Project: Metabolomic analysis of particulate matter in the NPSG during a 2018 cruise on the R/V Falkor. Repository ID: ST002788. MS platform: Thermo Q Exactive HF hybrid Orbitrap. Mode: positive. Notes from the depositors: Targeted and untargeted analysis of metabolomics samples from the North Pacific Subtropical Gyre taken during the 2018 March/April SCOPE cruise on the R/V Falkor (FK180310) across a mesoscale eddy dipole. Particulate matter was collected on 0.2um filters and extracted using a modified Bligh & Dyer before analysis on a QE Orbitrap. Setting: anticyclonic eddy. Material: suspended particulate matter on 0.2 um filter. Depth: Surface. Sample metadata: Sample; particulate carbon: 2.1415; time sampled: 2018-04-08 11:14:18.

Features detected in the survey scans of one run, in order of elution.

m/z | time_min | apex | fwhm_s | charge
207.138 | 13.67 | 4.4e4 | 31 | -
197.117 | 13.69 | 1.6e5 | 443 | -
181.170 | 13.69 | 1.2e5 | 359 | -
194.085 | 13.69 | 1.1e5 | 222 | -
95.050 | 13.69 | 9.0e4 | 22 | -
301.165 | 13.69 | 8.6e4 | 202 | -
320.171 | 13.69 | 5.7e4 | 179 | -
400.912 | 13.70 | 6.3e4 | 53 | -
173.081 | 13.70 | 5.8e4 | 156 | -
223.023 | 13.70 | 4.8e4 | 12 | -
325.202 | 13.70 | 4.5e4 | 17 | -
206.991 | 13.72 | 5.1e4 | 24 | -
348.968 | 13.73 | 2.1e5 | 45 | -
165.091 | 13.73 | 1.7e5 | 445 | -
211.097 | 13.73 | 8.1e4 | 277 | -
273.133 | 13.73 | 6.1e4 | 143 | -
179.143 | 13.73 | 6.0e4 | 75 | -
98.069 | 13.73 | 5.5e4 | 280 | -
119.069 | 13.73 | 5.0e4 | 178 | -
232.191 | 13.73 | 4.1e4 | 10 | -
272.150 | 13.73 | 3.9e4 | 6 | -
363.961 | 13.75 | 1.7e5 | 58 | -
302.196 | 13.75 | 5.9e4 | 85 | -
286.967 | 13.75 | 5.5e4 | 36 | -
147.117 | 13.75 | 5.1e4 | 257 | -
153.128 | 13.75 | 5.0e4 | 210 | -
327.180 | 13.75 | 4.2e4 | 34 | -
148.061 | 13.76 | 5.0e4 | 24 | -
97.040 | 13.76 | 4.8e4 | 71 | -
101.071 | 13.76 | 4.1e4 | 7 | -
244.191 | 13.76 | 4.1e4 | 5 | -
244.975 | 13.78 | 8.1e4 | 53 | -
350.965 | 13.78 | 7.0e4 | 42 | -
138.055 | 13.78 | 4.9e4 | 9 | -
147.984 | 13.80 | 5.8e4 | 282 | -
91.030 | 13.80 | 5.7e4 | 86 | -
85.065 | 13.80 | 5.4e4 | 264 | -
292.139 | 13.80 | 5.2e4 | 81 | -
128.107 | 13.80 | 4.2e4 | 9 | -
226.976 | 13.81 | 5.5e4 | 30 | -
207.102 | 13.81 | 5.4e4 | 19 | -
141.001 | 13.81 | 4.5e4 | 57 | -
227.319 | 13.81 | 3.8e4 | 7 | -
295.191 | 13.81 | 3.7e4 | 10 | -
216.123 | 13.81 | 3.6e4 | 9 | -
242.977 | 13.83 | 2.6e5 | 44 | -
141.091 | 13.83 | 2.3e5 | 567 | -
228.196 | 13.83 | 1.1e5 | 516 | -
151.112 | 13.83 | 1.1e5 | 382 | -
260.988 | 13.83 | 1.0e5 | 42 | -
304.978 | 13.83 | 8.8e4 | 44 | -
98.061 | 13.83 | 5.8e4 | 204 | -
143.070 | 13.83 | 5.3e4 | 276 | -
84.045 | 13.83 | 4.7e4 | 9 | -
112.076 | 13.84 | 2.3e5 | 420 | -
310.311 | 13.84 | 6.3e4 | 36 | -
322.934 | 13.84 | 6.2e4 | 63 | -
306.155 | 13.84 | 6.1e4 | 78 | -
346.223 | 13.84 | 6.0e4 | 165 | -
266.223 | 13.84 | 5.6e4 | 218 | -
172.097 | 13.84 | 5.4e4 | 95 | -
113.097 | 13.84 | 5.3e4 | 36 | -
137.060 | 13.84 | 4.8e4 | 199 | -
316.176 | 13.84 | 4.8e4 | 157 | -
253.180 | 13.84 | 4.2e4 | 16 | -
473.959 | 13.86 | 7.1e4 | 24 | -
327.994 | 13.86 | 6.5e4 | 45 | -
302.160 | 13.86 | 6.2e4 | 119 | -
406.244 | 13.86 | 5.3e4 | 59 | -
136.076 | 13.86 | 4.8e4 | 25 | -
142.123 | 13.86 | 3.9e4 | 13 | -
99.045 | 13.87 | 2.7e5 | 533 | -
258.955 | 13.87 | 1.5e5 | 52 | -
299.981 | 13.87 | 1.3e5 | 60 | -
169.050 | 13.87 | 1.1e5 | 271 | -
349.969 | 13.87 | 7.5e4 | 43 | -
332.170 | 13.87 | 4.7e4 | 26 | -
203.092 | 13.87 | 4.0e4 | 8 | -
167.154 | 13.89 | 5.3e4 | 213 | -
130.050 | 13.89 | 5.2e4 | 42 | -
196.097 | 13.90 | 4.1e4 | 32 | -
225.980 | 13.92 | 5.3e4 | 19 | -
165.128 | 13.92 | 5.2e4 | 101 | -
318.155 | 13.92 | 4.9e4 | 9 | -
161.133 | 13.92 | 4.9e4 | 7 | -
213.112 | 13.93 | 1.2e5 | 356 | -
139.123 | 13.93 | 1.1e5 | 541 | -
184.105 | 13.93 | 4.5e4 | 17 | -
224.128 | 13.93 | 3.9e4 | 18 | -
269.035 | 13.95 | 1.4e5 | 327 | -
215.164 | 13.95 | 9.9e4 | 522 | -
244.191 | 13.95 | 5.9e4 | 28 | -
287.149 | 13.95 | 4.5e4 | 22 | -
175.112 | 13.95 | 4.5e4 | 25 | -
390.212 | 13.95 | 4.4e4 | 30 | -
152.082 | 13.95 | 4.4e4 | 6 | -
275.149 | 13.95 | 4.2e4 | 16 | -
214.144 | 13.95 | 4.2e4 | 12 | -
335.189 | 13.95 | 4.1e4 | 15 | -
299.185 | 13.96 | 3.5e4 | 8 | -
332.207 | 13.98 | 6.1e4 | 249 | -
258.134 | 13.98 | 5.8e4 | 169 | -
236.019 | 13.98 | 5.0e4 | 14 | -
241.155 | 13.98 | 4.7e4 | 55 | -
149.133 | 13.98 | 4.3e4 | 122 | -
151.148 | 13.99 | 7.0e4 | 315 | -
334.223 | 13.99 | 5.6e4 | 37 | -
166.098 | 13.99 | 4.7e4 | 139 | -
261.134 | 13.99 | 4.5e4 | 12 | -
232.119 | 13.99 | 4.1e4 | 28 | -
243.978 | 14.01 | 6.6e4 | 47 | -
143.004 | 14.02 | 6.3e4 | 101 | -
183.034 | 14.02 | 3.9e4 | 7 | -
218.139 | 14.04 | 7.7e4 | 239 | -
101.071 | 14.04 | 4.3e4 | 8 | -
144.052 | 14.04 | 3.6e4 | 19 | -
141.007 | 14.05 | 1.2e5 | 109 | -
165.114 | 14.05 | 4.2e4 | 18 | -
436.255 | 14.05 | 3.6e4 | 17 | -
227.212 | 14.08 | 4.0e4 | 9 | -
318.155 | 14.08 | 3.9e4 | 15 | -
442.884 | 14.08 | 3.8e4 | 9 | -
152.128 | 14.08 | 3.6e4 | 16 | -
113.097 | 14.10 | 4.5e4 | 230 | -
207.073 | 14.10 | 4.1e4 | 47 | -
189.160 | 14.13 | 2.1e5 | 27 | -
418.244 | 14.13 | 3.9e4 | 6 | -
95.546 | 14.14 | 4.9e4 | 20 | -
136.022 | 14.14 | 3.9e4 | 8 | -
125.045 | 14.18 | 2.1e5 | 358 | -
282.970 | 14.18 | 7.7e4 | 82 | -
473.964 | 14.18 | 3.8e4 | 8 | -
95.050 | 14.21 | 8.8e4 | 22 | -
325.202 | 14.21 | 3.9e4 | 8 | -
304.212 | 14.21 | 3.8e4 | 8 | -
207.102 | 14.21 | 3.7e4 | 8 | -
336.326 | 14.22 | 4.3e4 | 18 | -
142.048 | 14.22 | 3.9e4 | 11 | -
160.097 | 14.22 | 3.9e4 | 30 | -
142.086 | 14.22 | 3.8e4 | 9 | -
152.082 | 14.22 | 3.8e4 | 10 | -
300.181 | 14.22 | 3.7e4 | 7 | -
195.025 | 14.27 | 1.1e5 | 50 | -
241.943 | 14.27 | 4.8e4 | 80 | -
187.144 | 14.27 | 3.9e4 | 14 | -
228.160 | 14.27 | 3.7e4 | 15 | -
236.149 | 14.30 | 3.7e4 | 15 | -
165.064 | 14.31 | 9.9e4 | 27 | -
138.028 | 14.33 | 7.3e4 | 343 | -
261.134 | 14.33 | 4.2e4 | 34 | -
249.185 | 14.33 | 4.1e4 | 104 | -
102.128 | 14.33 | 3.7e4 | 32 | -
332.170 | 14.33 | 3.6e4 | 12 | -
138.100 | 14.33 | 3.5e4 | 7 | -
290.196 | 14.34 | 6.7e4 | 219 | -
352.197 | 14.34 | 5.3e4 | 191 | -
360.202 | 14.34 | 4.1e4 | 38 | -
335.190 | 14.34 | 3.8e4 | 7 | -
272.970 | 14.36 | 4.7e4 | 20 | -
196.133 | 14.36 | 4.2e4 | 45 | -
184.105 | 14.39 | 4.5e4 | 15 | -
285.133 | 14.39 | 4.0e4 | 9 | -
360.238 | 14.39 | 3.6e4 | 20 | -
175.112 | 14.39 | 3.5e4 | 32 | -
146.081 | 14.41 | 8.4e4 | 271 | -
124.038 | 14.44 | 1.8e5 | 355 | -
232.191 | 14.44 | 3.8e4 | 32 | -
101.028 | 14.45 | 5.6e4 | 46 | -
91.543 | 14.45 | 3.9e4 | 6 | -
408.223 | 14.47 | 5.2e4 | 149 | -
338.218 | 14.47 | 4.6e4 | 36 | -
394.244 | 14.47 | 4.3e4 | 50 | -
280.176 | 14.47 | 4.1e4 | 41 | -
325.202 | 14.47 | 3.7e4 | 29 | -
287.149 | 14.47 | 3.6e4 | 55 | -
364.197 | 14.48 | 5.6e4 | 91 | -
143.107 | 14.48 | 4.8e4 | 58 | -
366.213 | 14.48 | 4.2e4 | 33 | -
278.212 | 14.48 | 3.7e4 | 23 | -
277.200 | 14.48 | 3.6e4 | 17 | -
133.097 | 14.50 | 4.9e4 | 23 | -
352.233 | 14.50 | 4.7e4 | 193 | -
256.264 | 14.50 | 4.6e4 | 130 | -
275.149 | 14.50 | 3.8e4 | 8 | -
294.155 | 14.50 | 3.8e4 | 33 | -
328.978 | 14.50 | 3.6e4 | 5 | -
374.218 | 14.51 | 4.7e4 | 73 | -
311.186 | 14.51 | 4.5e4 | 136 | -
279.159 | 14.51 | 4.0e4 | 43 | -
126.035 | 14.51 | 3.8e4 | 13 | -
390.212 | 14.51 | 3.8e4 | 20 | -
123.965 | 14.53 | 3.8e4 | 13 | -
142.048 | 14.56 | 3.7e4 | 11 | -
185.026 | 14.57 | 5.0e4 | 317 | -
324.202 | 14.59 | 8.1e4 | 260 | -
140.082 | 14.59 | 4.7e4 | 45 | -
436.254 | 14.59 | 4.6e4 | 56 | -
105.954 | 14.59 | 3.6e4 | 23 | -
139.087 | 14.59 | 3.6e4 | 10 | -
184.030 | 14.61 | 1.2e5 | 235 | -
310.311 | 14.61 | 3.8e4 | 17 | -
350.218 | 14.62 | 8.0e4 | 294 | -
98.097 | 14.62 | 3.8e4 | 17 | -
192.102 | 14.62 | 3.7e4 | 7 | -
360.238 | 14.62 | 3.6e4 | 18 | -
228.131 | 14.64 | 4.6e4 | 22 | -
224.128 | 14.64 | 3.6e4 | 31 | -
83.086 | 14.65 | 4.1e4 | 39 | -
338.218 | 14.65 | 4.1e4 | 33 | -
144.052 | 14.65 | 3.7e4 | 17 | -
95.050 | 14.67 | 8.2e4 | 33 | -
96.089 | 14.68 | 3.7e4 | 27 | -
221.117 | 14.68 | 3.6e4 | 17 | -
169.134 | 14.70 | 6.7e4 | 258 | -
142.123 | 14.70 | 3.7e4 | 51 | -
242.020 | 14.71 | 3.6e4 | 31 | -
120.973 | 14.73 | 3.6e4 | 13 | -
143.055 | 14.80 | 6.7e4 | 347 | -
394.244 | 14.80 | 4.3e4 | 85 | -
269.011 | 14.82 | 2.2e5 | 327 | -
184.105 | 14.82 | 5.3e4 | 65 | -
264.181 | 14.82 | 3.9e4 | 14 | -
99.532 | 14.83 | 4.0e4 | 14 | -
224.037 | 14.83 | 3.9e4 | 13 | -
119.036 | 14.83 | 3.7e4 | 13 | -
241.155 | 14.83 | 3.6e4 | 16 | -
350.181 | 14.85 | 5.2e4 | 79 | -
420.259 | 14.85 | 4.8e4 | 104 | -
187.144 | 14.85 | 4.3e4 | 74 | -
89.060 | 14.85 | 3.6e4 | 24 | -
165.114 | 14.85 | 3.5e4 | 20 | -
253.180 | 14.88 | 4.6e4 | 133 | -
191.107 | 14.88 | 4.4e4 | 90 | -
199.181 | 14.88 | 4.4e4 | 40 | -
196.133 | 14.88 | 3.8e4 | 20 | -
105.954 | 14.88 | 3.8e4 | 58 | -
160.097 | 14.88 | 3.7e4 | 116 | -
101.071 | 14.90 | 2.1e5 | 4 | -
75.056 | 14.90 | 1.8e5 | 221 | -
103.087 | 14.90 | 1.5e5 | 4 | -
99.056 | 14.90 | 1.3e5 | 157 | -
89.072 | 14.90 | 1.1e5 | 10 | -
131.118 | 14.90 | 1.0e5 | 292 | -
90.092 | 14.90 | 7.9e4 | 258 | -
140.082 | 14.90 | 7.5e4 | 12 | -
87.056 | 14.90 | 6.8e4 | 12 | -
117.103 | 14.90 | 5.5e4 | 22 | -
152.082 | 14.90 | 4.4e4 | 13 | -
203.092 | 14.90 | 4.3e4 | 23 | -
232.119 | 14.90 | 4.1e4 | 70 | -
178.123 | 14.90 | 3.9e4 | 61 | -
236.149 | 14.90 | 3.7e4 | 68 | -
138.055 | 14.90 | 3.5e4 | 16 | -
382.244 | 14.93 | 4.9e4 | 127 | -
328.978 | 14.93 | 4.5e4 | 26 | -
360.238 | 14.93 | 3.7e4 | 12 | -
177.091 | 14.94 | 4.9e4 | 141 | -
165.064 | 14.99 | 9.0e4 | 17 | -
221.117 | 14.99 | 3.5e4 | 26 | -
104.908 | 15.00 | 4.4e4 | 74 | -
110.105 | 15.00 | 3.8e4 | 10 | -
168.596 | 15.00 | 3.6e4 | 6 | -
259.118 | 15.00 | 3.6e4 | 9 | -
102.128 | 15.00 | 3.6e4 | 24 | -
390.212 | 15.03 | 3.8e4 | 34 | -
130.159 | 15.05 | 5.6e4 | 257 | -
98.097 | 15.05 | 4.0e4 | 17 | -
313.165 | 15.05 | 3.8e4 | 10 | -
136.076 | 15.10 | 4.7e4 | 85 | -
285.030 | 15.10 | 4.1e4 | 19 | -
177.055 | 15.10 | 3.6e4 | 35 | -
406.244 | 15.13 | 4.1e4 | 45 | -
106.038 | 15.13 | 4.0e4 | 8 | -
210.113 | 15.16 | 4.7e4 | 133 | -
214.144 | 15.16 | 3.6e4 | 9 | -
337.205 | 15.16 | 3.5e4 | 13 | -
154.123 | 15.17 | 3.8e4 | 18 | -
91.543 | 15.20 | 4.1e4 | 28 | -
138.055 | 15.20 | 3.6e4 | 16 | -
294.191 | 15.22 | 5.4e4 | 241 | -
143.107 | 15.22 | 4.7e4 | 258 | -
196.133 | 15.22 | 3.7e4 | 9 | -
152.047 | 15.23 | 5.0e4 | 355 | -
228.131 | 15.23 | 3.8e4 | 28 | -
143.067 | 15.25 | 4.0e4 | 29 | -
294.155 | 15.25 | 3.9e4 | 8 | -
228.233 | 15.25 | 3.6e4 | 9 | -
332.170 | 15.25 | 3.5e4 | 29 | -
364.233 | 15.28 | 8.2e4 | 222 | -
220.118 | 15.28 | 4.3e4 | 249 | -
335.190 | 15.28 | 4.3e4 | 21 | -
231.123 | 15.28 | 4.1e4 | 200 | -
198.040 | 15.28 | 3.9e4 | 40 | -
165.114 | 15.28 | 3.7e4 | 16 | -
140.067 | 15.28 | 3.6e4 | 12 | -
126.035 | 15.28 | 3.5e4 | 39 | -
201.039 | 15.29 | 1.2e5 | 330 | -
95.050 | 15.29 | 8.4e4 | 17 | -
165.064 | 15.29 | 7.9e4 | 9 | -
174.113 | 15.29 | 6.2e4 | 231 | -
209.154 | 15.29 | 4.5e4 | 62 | -
279.159 | 15.29 | 4.4e4 | 18 | -
318.155 | 15.29 | 4.1e4 | 10 | -
178.123 | 15.29 | 4.1e4 | 7 | -
251.164 | 15.29 | 3.9e4 | 7 | -
325.202 | 15.29 | 3.7e4 | 28 | -
152.082 | 15.31 | 4.5e4 | 38 | -
141.006 | 15.34 | 6.0e4 | 9 | -
142.123 | 15.39 | 4.2e4 | 23 | -
310.311 | 15.42 | 4.3e4 | 87 | -
152.128 | 15.43 | 4.5e4 | 82 | -
167.068 | 15.45 | 1.0e5 | 341 | -
112.051 | 15.46 | 5.1e4 | 338 | -
266.160 | 15.46 | 4.9e4 | 233 | -
287.149 | 15.46 | 3.7e4 | 41 | -
198.149 | 15.46 | 3.7e4 | 61 | -
179.054 | 15.46 | 3.6e4 | 5 | -
95.546 | 15.48 | 4.9e4 | 24 | -
313.165 | 15.48 | 4.0e4 | 44 | -
199.181 | 15.48 | 3.9e4 | 14 | -
352.980 | 15.48 | 3.8e4 | 12 | -
196.133 | 15.48 | 3.7e4 | 16 | -
297.170 | 15.49 | 4.1e4 | 81 | -
178.123 | 15.49 | 3.7e4 | 14 | -
228.160 | 15.49 | 3.6e4 | 16 | -
144.052 | 15.51 | 5.3e4 | 69 | -
154.123 | 15.51 | 3.7e4 | 16 | -
224.037 | 15.52 | 4.6e4 | 120 | -
95.050 | 15.55 | 8.1e4 | 14 | -
207.073 | 15.55 | 4.9e4 | 129 | -
177.055 | 15.55 | 4.5e4 | 32 | -
337.205 | 15.55 | 4.4e4 | 6 | -
437.997 | 15.55 | 3.6e4 | 37 | -
168.044 | 15.57 | 1.6e5 | 209 | -
241.155 | 15.60 | 5.0e4 | 73 | -
277.199 | 15.60 | 4.1e4 | 19 | -
290.269 | 15.60 | 3.8e4 | 7 | -
125.020 | 15.61 | 7.7e4 | 164 | -
259.118 | 15.61 | 3.8e4 | 32 | -
315.180 | 15.61 | 3.7e4 | 39 | -
179.074 | 15.63 | 1.1e5 | 22 | -
277.111 | 15.63 | 8.9e4 | 22 | -
242.139 | 15.63 | 4.3e4 | 79 | -
224.128 | 15.63 | 3.9e4 | 38 | -
165.114 | 15.63 | 3.8e4 | 27 | -
294.155 | 15.63 | 3.6e4 | 33 | -
128.107 | 15.63 | 3.6e4 | 5 | -
420.259 | 15.65 | 4.4e4 | 40 | -
338.218 | 15.65 | 4.3e4 | 54 | -
325.202 | 15.65 | 4.3e4 | 37 | -
123.965 | 15.65 | 3.9e4 | 60 | -
284.295 | 15.66 | 3.8e4 | 14 | -
165.064 | 15.68 | 7.3e4 | 14 | -
360.202 | 15.68 | 4.3e4 | 33 | -
242.020 | 15.69 | 3.9e4 | 30 | -
167.047 | 15.71 | 1.4e5 | 239 | -
261.134 | 15.71 | 4.5e4 | 33 | -
297.049 | 15.71 | 4.4e4 | 288 | -
232.191 | 15.71 | 4.1e4 | 91 | -
251.164 | 15.71 | 3.5e4 | 8 | -
95.050 | 15.75 | 7.7e4 | 14 | -
91.543 | 15.75 | 3.6e4 | 6 | -
341.196 | 15.77 | 4.3e4 | 143 | -
187.144 | 15.77 | 3.9e4 | 55 | -
126.035 | 15.78 | 4.2e4 | 26 | -
83.086 | 15.80 | 3.7e4 | 8 | -
410.239 | 15.80 | 3.5e4 | 13 | -
173.117 | 15.81 | 4.2e4 | 226 | -
278.212 | 15.81 | 3.6e4 | 37 | -
184.105 | 15.83 | 3.6e4 | 20 | -
94.547 | 15.84 | 2.6e5 | 71 | -
328.978 | 15.84 | 5.1e4 | 238 | -
136.076 | 15.86 | 4.2e4 | 19 | -
191.107 | 15.86 | 4.0e4 | 19 | -
115.557 | 15.86 | 3.5e4 | 9 | -
244.191 | 15.87 | 4.1e4 | 64 | -
102.128 | 15.89 | 3.8e4 | 153 | -
214.144 | 15.90 | 3.6e4 | 16 | -
90.056 | 15.90 | 3.5e4 | 50 | -
374.217 | 15.92 | 3.8e4 | 11 | -
251.128 | 15.92 | 3.8e4 | 44 | -
143.067 | 15.92 | 3.5e4 | 79 | -
236.149 | 15.98 | 3.8e4 | 6 | -
147.113 | 16.00 | 1.0e5 | 35 | -
152.082 | 16.00 | 3.8e4 | 173 | -
167.143 | 16.00 | 3.7e4 | 29 | -
94.546 | 16.04 | 2.8e5 | 49 | -
84.081 | 16.07 | 5.2e4 | 46 | -
279.159 | 16.09 | 4.2e4 | 11 | -
374.218 | 16.12 | 4.2e4 | 43 | -
436.254 | 16.15 | 3.8e4 | 96 | -
95.050 | 16.18 | 8.8e4 | 23 | -
179.054 | 16.18 | 3.8e4 | 5 | -
390.212 | 16.18 | 3.7e4 | 47 | -
118.123 | 16.22 | 7.7e4 | 220 | -
271.008 | 16.24 | 6.9e4 | 236 | -
140.067 | 16.24 | 4.2e4 | 9 | -
338.218 | 16.24 | 3.7e4 | 9 | -
198.040 | 16.26 | 3.8e4 | 13 | -
332.171 | 16.30 | 3.9e4 | 30 | -
